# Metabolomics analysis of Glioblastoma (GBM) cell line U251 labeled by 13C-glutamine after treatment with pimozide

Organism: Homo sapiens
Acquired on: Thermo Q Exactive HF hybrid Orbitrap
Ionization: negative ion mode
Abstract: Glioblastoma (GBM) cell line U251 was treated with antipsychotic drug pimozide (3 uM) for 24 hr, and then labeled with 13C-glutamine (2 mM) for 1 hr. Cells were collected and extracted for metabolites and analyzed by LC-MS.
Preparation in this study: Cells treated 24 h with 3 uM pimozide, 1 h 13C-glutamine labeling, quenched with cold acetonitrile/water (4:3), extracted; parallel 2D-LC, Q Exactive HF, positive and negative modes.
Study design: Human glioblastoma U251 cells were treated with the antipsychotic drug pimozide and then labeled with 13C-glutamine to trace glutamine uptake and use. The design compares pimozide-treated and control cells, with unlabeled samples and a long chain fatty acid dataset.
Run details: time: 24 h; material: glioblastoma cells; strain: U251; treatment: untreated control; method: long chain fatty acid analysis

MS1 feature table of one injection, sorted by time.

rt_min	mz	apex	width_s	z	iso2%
10.54	427.354	1.2e5	3	1	-
10.54	241.181	5.7e5	4	1	-
10.54	699.382	1.4e5	3	-	-
10.54	604.362	1.1e5	3	1	-
10.54	248.164	1.7e5	4	-	-
10.54	590.347	1.6e5	3	1	-
10.54	666.362	1.0e5	2	-	-
10.54	505.259	9.4e4	4	-	-
10.54	626.221	9.1e4	3	1	-
10.55	730.315	3.2e5	3	1	16
10.55	564.279	1.6e5	3	2	-
10.55	713.399	1.5e5	3	1	-
10.55	570.786	1.3e5	3	1	-
10.55	712.393	9.6e4	3	-	-
10.55	314.216	8.0e4	10	-	-
10.55	594.283	8.0e4	3	-	-
10.55	698.376	9.5e4	3	-	-
10.55	514.293	9.2e4	3	-	-
10.55	563.778	2.7e5	3	-	-
10.55	693.385	9.3e4	3	1	-
10.56	355.261	5.1e5	3	1	11
10.56	635.406	1.2e5	3	-	-
10.56	538.293	9.5e4	3	-	-
10.56	384.276	8.3e4	3	-	-
10.57	600.389	1.7e5	3	-	-
10.57	614.406	1.2e5	3	1	-
10.57	579.350	9.1e4	3	-	-
10.57	474.381	5.2e5	3	-	-
10.57	370.260	1.3e5	3	-	-
10.57	685.404	8.8e4	2	-	-
10.57	211.171	7.8e4	4	-	-
10.57	461.368	2.3e5	3	1	-
10.57	534.168	9.3e4	15	-	-
10.58	267.197	3.8e5	4	1	-
10.58	489.301	2.2e5	3	1	-
10.58	286.944	1.2e5	3	-	-
10.58	288.941	1.1e5	3	-	-
10.58	671.389	7.9e4	2	-	-
10.58	371.190	1.1e5	3	-	-
10.58	435.297	1.0e5	3	-	-
10.59	475.384	1.5e5	3	-	-
10.59	421.282	1.1e5	3	-	-
10.60	636.391	4.7e5	2	1	13
10.60	469.337	8.5e4	3	-	-
10.60	360.222	4.0e5	4	1	-
10.60	504.391	3.8e5	4	1	-
10.60	518.407	2.5e5	4	1	-
10.60	279.233	2.4e5	3	-	-
10.60	615.352	1.8e5	3	-	-
10.61	628.364	3.7e5	3	1	-
10.61	614.349	5.4e5	3	-	-
10.61	374.140	3.6e5	4	1	-
10.61	468.334	3.0e5	3	-	-
10.61	482.350	1.7e5	3	-	-
10.61	263.165	1.0e5	4	-	-
10.61	592.443	7.7e4	3	-	-
10.62	285.244	1.8e5	4	-	-
10.62	665.046	8.0e4	28	-	-
10.62	520.267	2.6e5	3	1	-
10.62	544.268	2.0e5	4	1	-
10.62	508.269	1.2e5	4	-	-
10.63	534.282	1.3e5	2	-	-
10.63	648.391	8.1e4	2	-	-
10.63	416.339	2.9e5	3	1	-
10.63	552.203	2.1e5	3	1	-
10.64	502.294	3.7e5	3	1	-
10.64	430.354	2.0e5	3	1	-
10.64	598.375	1.3e5	2	1	-
10.64	323.221	8.0e4	3	-	-
10.64	612.390	9.8e4	3	1	-
10.64	546.437	1.0e5	3	1	-
10.65	532.422	7.7e4	4	-	-
10.65	520.385	5.3e5	3	1	-
10.65	535.314	3.3e5	3	1	-
10.65	507.373	3.1e5	3	-	-
10.65	549.328	3.1e5	3	1	-
10.65	345.187	1.1e5	3	1	-
10.66	687.278	8.5e4	2	-	-
10.66	583.290	3.2e5	3	1	-
10.66	553.365	3.5e5	2	-	-
10.66	197.155	3.4e5	3	-	-
10.66	567.381	2.9e5	2	1	-
10.66	432.280	1.7e5	6	-	-
10.66	270.207	1.3e5	3	-	-
10.66	701.293	1.1e5	3	-	-
10.66	568.269	3.6e5	4	1	-
10.66	552.333	1.4e5	3	-	-
10.66	719.216	1.3e5	3	1	-
10.67	566.348	1.1e5	3	-	-
10.67	505.258	1.2e5	3	-	-
10.67	281.158	9.8e4	4	-	-
10.68	697.050	8.3e4	16	-	-
10.68	614.266	1.1e5	3	-	-
10.69	774.499	1.1e5	3	1	-
10.69	497.249	8.8e4	2	-	-
10.69	585.362	8.3e4	3	-	-
10.69	750.424	2.3e5	2	2	-
10.69	558.361	9.8e4	2	-	-
10.69	538.335	2.8e5	3	1	-
10.70	557.363	1.8e5	3	-	-
10.70	557.319	1.0e5	4	-	-
10.70	488.738	9.1e4	2	2	-
10.70	480.309	5.3e5	3	1	-
10.70	743.414	3.7e5	2	2	-
10.70	584.358	2.8e5	3	-	-
10.70	590.348	2.8e5	3	1	-
10.70	636.350	2.7e5	4	-	-
10.70	604.363	2.3e5	3	1	-
10.70	270.217	1.5e5	4	-	-
10.70	751.428	1.4e5	3	-	-
10.70	532.301	9.7e4	3	-	-
10.70	530.302	2.3e5	4	-	-
10.70	564.331	1.2e5	4	1	-
10.70	548.416	1.2e5	3	-	-
10.70	647.344	8.0e4	2	-	-
10.71	608.316	3.2e5	4	1	-
10.71	578.347	1.1e5	4	-	-
10.71	594.343	9.8e4	3	-	-
10.71	391.164	9.2e4	3	-	-
10.71	562.433	8.9e4	3	1	-
10.71	502.149	2.8e5	4	1	-
10.71	619.021	1.1e5	69	-	-
10.71	637.012	8.8e4	5	3	-
10.71	777.321	2.3e5	2	1	12
10.71	569.230	1.3e5	3	1	-
10.71	651.026	1.2e5	44	-	-
10.72	293.213	2.1e5	3	1	-
10.72	285.208	1.5e5	3	-	-
10.72	451.151	2.8e5	3	1	-
10.72	555.218	2.2e5	2	-	-
10.72	360.222	9.2e4	3	-	-
10.73	506.092	2.4e5	7	1	-
10.73	520.269	1.1e5	4	1	-
10.73	598.336	8.2e4	5	-	-
10.73	570.284	1.6e5	4	-	-
10.75	458.349	5.3e5	3	1	17
10.76	296.232	1.0e5	5	-	-
10.76	188.093	8.7e4	3	-	-
10.76	301.239	8.1e4	4	-	-
10.76	398.328	1.5e5	3	-	-
10.76	297.245	9.8e4	3	-	-
10.76	295.228	4.8e5	8	-	-
10.76	482.260	9.8e4	3	-	-
10.76	502.294	9.6e4	4	-	-
10.77	433.284	1.1e5	4	-	-
10.77	447.296	1.1e5	4	-	-
10.77	520.152	1.3e5	11	-	-
10.77	316.249	1.0e5	3	-	-
10.77	330.265	8.5e4	3	-	-
10.77	576.449	8.0e4	3	-	-
10.78	197.155	7.9e4	4	-	-
10.78	596.292	1.2e5	4	-	-
10.78	636.392	3.0e5	3	1	14
10.78	448.328	1.1e5	3	-	-
10.79	626.221	1.6e5	3	1	-
10.79	594.282	1.5e5	3	-	-
10.79	608.294	1.9e5	3	1	-
10.79	369.114	1.0e5	7	-	-
10.79	616.679	9.6e4	7	2	-
10.79	798.183	1.3e5	7	1	-
10.80	552.149	4.1e5	10	-	-
10.80	645.305	2.5e5	3	1	-
10.80	519.149	4.4e5	13	-	-
10.80	359.208	3.4e5	4	1	-
10.80	616.177	1.5e5	7	-	-
10.81	607.289	3.5e5	3	-	-
10.81	546.281	1.5e5	7	1	-
10.81	553.152	1.4e5	9	-	-
10.81	771.164	8.7e4	6	-	-
10.81	511.350	2.0e5	3	1	-
10.81	283.228	9.0e4	5	-	-
10.81	333.265	1.1e5	3	-	-
10.82	319.249	1.1e5	3	-	-
10.82	550.260	1.1e5	2	-	-
10.82	475.330	9.6e4	3	-	-
10.82	560.334	8.9e4	2	-	-
10.82	375.161	1.7e5	4	1	-
10.83	285.244	9.1e4	4	-	-
10.83	287.223	1.5e5	12	-	-
10.83	479.375	8.1e4	3	1	-
10.83	329.155	3.3e5	3	1	-
10.83	405.207	2.6e5	3	1	-
10.83	391.192	2.3e5	3	1	-
10.83	351.184	8.2e4	4	-	-
10.83	532.754	7.9e4	3	2	-
10.84	549.328	1.6e5	3	1	-
10.84	323.169	3.8e5	11	1	-
10.84	291.200	2.8e5	6	-	-
10.84	518.250	2.0e5	4	1	-
10.84	535.313	1.6e5	3	-	-
10.84	360.223	1.3e5	3	-	-
10.84	249.150	1.3e5	3	-	-
10.84	757.169	1.1e5	6	1	-
10.84	596.194	8.9e4	4	1	-
10.85	198.079	2.6e5	9	-	-
10.85	623.687	8.0e4	5	2	-
10.85	597.305	1.5e5	3	1	-
10.86	416.375	4.9e5	4	1	-
10.86	374.328	3.1e5	4	1	-
10.86	385.344	1.2e5	4	-	-
10.86	623.185	9.9e4	7	-	-
10.86	351.221	9.1e4	3	-	-
10.86	381.114	2.9e5	10	-	-
10.86	738.187	1.8e5	7	-	-
10.86	563.348	9.7e4	3	-	-
10.86	648.349	8.0e4	2	-	-
10.86	508.754	1.1e5	2	2	-
10.86	660.389	8.7e4	2	1	-
10.87	403.363	3.3e5	3	-	-
10.87	481.300	1.6e5	3	1	-
10.87	704.417	1.3e5	2	1	-
10.87	638.278	1.0e5	2	-	-
10.87	404.151	9.1e4	5	-	-
10.87	715.040	8.1e4	11	-	-
10.87	690.402	1.5e5	2	1	-
10.87	515.762	9.3e4	2	-	-
10.87	278.148	3.5e5	4	-	-
10.88	362.151	1.1e5	5	-	-
10.88	671.216	2.0e5	3	-	-
10.88	637.010	8.8e4	2	-	-
10.88	653.293	1.3e5	4	1	-
10.89	447.297	9.1e4	2	-	-
10.89	672.218	8.8e4	2	-	-
10.89	466.330	3.2e5	3	1	-
10.89	480.344	2.1e5	3	1	-
10.89	699.385	1.8e5	2	-	-
10.89	578.220	9.3e4	2	-	-
10.89	488.081	8.7e4	3	1	-
10.89	451.151	5.5e5	3	1	-
10.89	622.374	4.3e5	2	1	-
10.89	378.232	2.5e5	3	1	-
10.89	713.399	2.2e5	3	1	-
10.89	701.336	1.1e5	3	-	-
10.90	433.281	8.8e4	3	-	-
10.90	693.034	7.9e4	1	-	-
10.90	347.151	1.7e5	4	-	-
10.90	700.332	1.9e5	3	-	-
10.90	566.161	9.3e4	2	-	-
10.91	502.148	5.7e5	3	1	-
10.91	271.191	1.1e5	2	-	-
10.91	534.165	1.1e5	13	-	-
10.91	292.163	9.2e4	3	-	-
10.91	508.093	7.8e4	1	-	-
10.91	404.248	1.0e5	3	-	-
10.91	361.168	8.2e4	3	-	-
10.91	507.095	2.4e5	3	-	-
10.91	379.089	2.0e5	3	-	-
10.91	628.199	8.4e4	1	-	-
10.92	291.160	3.5e5	5	-	-
10.92	255.197	1.8e5	4	-	-
10.92	484.155	8.3e4	19	-	-
10.92	698.339	1.9e5	2	-	-
10.92	282.163	9.0e4	3	-	-
10.93	377.291	1.2e5	2	-	-
10.93	575.287	9.8e4	2	-	-
10.93	595.289	3.5e5	4	-	-
10.93	391.307	1.0e5	3	-	-
10.93	409.099	8.2e4	4	-	-
10.94	375.276	9.4e4	2	-	-
10.94	515.265	8.9e4	2	-	-
10.94	561.271	1.3e5	3	1	-
10.94	638.277	3.6e5	3	1	-
10.94	648.349	3.1e5	3	-	-
10.94	516.265	1.7e5	3	-	-
10.94	662.366	1.1e5	3	-	-
10.94	596.294	9.9e4	3	-	-
10.94	563.347	2.8e5	3	1	-
10.94	569.356	9.4e4	2	-	-
10.94	389.291	9.1e4	3	-	-
10.95	508.754	3.0e5	3	2	-
10.95	515.762	2.2e5	3	1	-
10.95	506.325	1.3e5	2	1	-
10.95	556.318	9.6e4	3	1	-
10.95	634.333	1.6e5	3	-	-
10.95	610.374	1.0e5	3	-	-
10.95	683.034	9.2e4	52	-	-
10.95	544.306	8.9e4	3	-	-
10.95	630.342	4.7e5	3	-	-
10.95	430.228	9.6e4	3	-	-
10.95	649.354	9.6e4	3	-	-
10.96	617.330	2.4e5	3	1	-
10.96	654.344	8.8e4	3	-	-
10.96	438.299	2.2e5	3	1	-
10.96	631.345	1.7e5	3	1	-
10.96	640.329	1.3e5	3	1	-
10.97	584.357	9.2e4	3	1	-
10.97	598.373	7.9e4	2	-	-
10.97	285.244	1.6e5	8	-	-
10.97	307.192	9.6e4	3	-	-
10.98	507.273	5.1e5	3	-	-
10.98	436.284	2.2e5	3	1	-
10.98	340.250	2.8e5	3	1	-
10.99	508.276	1.4e5	4	1	-
10.99	587.014	7.9e4	5	-	-
10.99	461.327	2.1e5	3	1	-
10.99	621.306	4.1e5	4	1	9
10.99	293.212	2.9e5	7	-	-
10.99	475.343	1.8e5	3	1	-
10.99	524.338	1.3e5	2	1	-
10.99	339.254	8.2e4	4	-	-
10.99	319.228	7.8e4	4	-	-
11.00	311.223	8.5e4	2	-	-
11.00	614.348	1.6e5	3	1	-
11.01	628.365	1.2e5	3	-	-
11.01	538.352	9.7e4	4	-	-
11.01	325.238	9.8e4	2	-	-
11.01	383.208	8.8e4	4	-	-
11.01	598.281	3.5e5	2	1	13
11.01	267.197	2.8e5	4	1	-
11.01	329.155	1.1e5	4	-	-
11.02	385.260	2.0e5	3	-	-
11.02	609.359	1.1e5	3	-	-
11.02	523.352	4.2e5	3	-	-
11.02	337.203	8.3e4	4	-	-
11.02	488.757	3.7e5	3	2	-
11.02	594.340	2.3e5	6	-	-
11.02	516.320	1.2e5	3	1	40
11.02	608.355	3.4e5	3	-	-
11.02	466.330	2.7e5	3	1	-
11.02	622.372	1.5e5	3	1	-
11.02	319.195	1.2e5	3	-	-
11.02	755.080	8.6e4	2	-	-
11.02	495.765	3.0e5	3	-	-
11.02	792.525	1.5e5	3	1	-
11.02	570.378	1.2e5	3	-	-
11.03	669.017	9.3e4	10	-	-
11.03	741.061	1.7e5	4	-	-
11.04	343.171	3.5e5	4	1	-
11.04	637.011	8.2e4	7	-	-
11.04	765.580	1.4e5	2	-	-
11.04	283.228	9.9e4	6	-	-
11.05	662.406	3.7e5	3	1	-
11.05	291.160	2.8e5	4	1	-
11.05	351.218	8.1e4	4	-	-
11.05	570.285	2.8e5	4	-	-
11.05	311.222	1.0e5	2	-	-
11.05	367.250	8.1e4	2	-	-
11.05	533.165	2.8e5	23	-	-
11.05	384.149	2.1e5	3	1	-
11.05	295.227	1.8e5	7	1	-
11.05	544.266	1.5e5	4	1	-
11.05	610.416	1.5e5	3	1	-
11.05	352.210	1.4e5	3	-	-
11.06	355.286	1.5e5	7	-	-
11.06	366.227	9.7e4	2	-	-
11.06	622.210	8.9e4	3	-	-
11.06	256.588	1.7e5	68	-	-
11.06	381.229	5.0e5	3	-	-
11.06	590.347	3.9e5	3	-	-
11.06	604.363	2.8e5	3	1	-
11.07	323.169	4.3e5	4	-	-
11.07	367.213	2.7e5	4	1	-
11.07	651.376	8.3e4	3	-	-
11.07	382.232	1.2e5	3	-	-
11.07	265.181	3.4e5	3	1	-
11.07	383.281	1.6e5	9	-	-
11.07	591.351	1.4e5	3	-	-
11.07	221.191	1.1e5	3	-	-
11.07	514.184	8.0e4	6	-	-
11.07	407.189	1.3e5	4	-	-
11.07	324.172	8.1e4	4	-	-
11.08	451.362	8.2e4	3	-	-
11.08	422.328	5.2e5	3	1	-
11.08	450.359	2.8e5	4	-	-
11.08	425.110	2.8e5	5	1	-
11.08	223.171	2.5e5	4	-	-
11.08	596.399	1.5e5	2	-	-
11.09	291.200	1.4e5	3	-	-
11.09	659.343	1.1e5	2	1	-
11.09	790.468	1.5e5	1	1	-
11.09	637.362	3.9e5	4	1	19
11.09	261.088	1.3e5	9	-	-
11.09	526.202	9.1e4	5	-	-
11.09	393.172	5.3e5	9	1	-
11.09	365.201	1.9e5	3	1	-
11.09	249.150	9.8e4	3	-	-
11.09	688.501	9.0e4	2	1	-
11.10	216.854	3.2e5	5	-	-
11.11	327.162	8.9e4	3	-	-
11.11	531.273	4.5e5	3	1	-
11.11	521.334	4.4e5	4	1	-
11.11	645.314	4.1e5	4	1	16
11.11	535.349	3.7e5	3	1	-
11.11	536.209	2.2e5	3	1	-
11.11	504.272	1.8e5	3	1	-
11.11	340.250	1.8e5	4	-	-
11.11	787.508	1.1e5	2	-	-
11.11	451.087	9.9e4	2	-	-
11.11	770.444	9.9e4	2	1	-
11.11	487.020	9.6e4	1	-	-
11.11	792.516	9.0e4	2	-	-
11.11	399.276	8.2e4	2	-	-
11.11	693.034	7.7e4	1	-	-
11.11	518.287	1.3e5	2	-	-
11.11	762.477	9.2e4	2	1	-
11.11	194.989	9.2e4	13	-	-
11.12	263.095	9.3e4	4	-	-
11.12	414.323	8.6e4	1	-	-
11.12	447.992	8.3e4	2	-	-
11.12	348.112	1.0e5	2	-	-
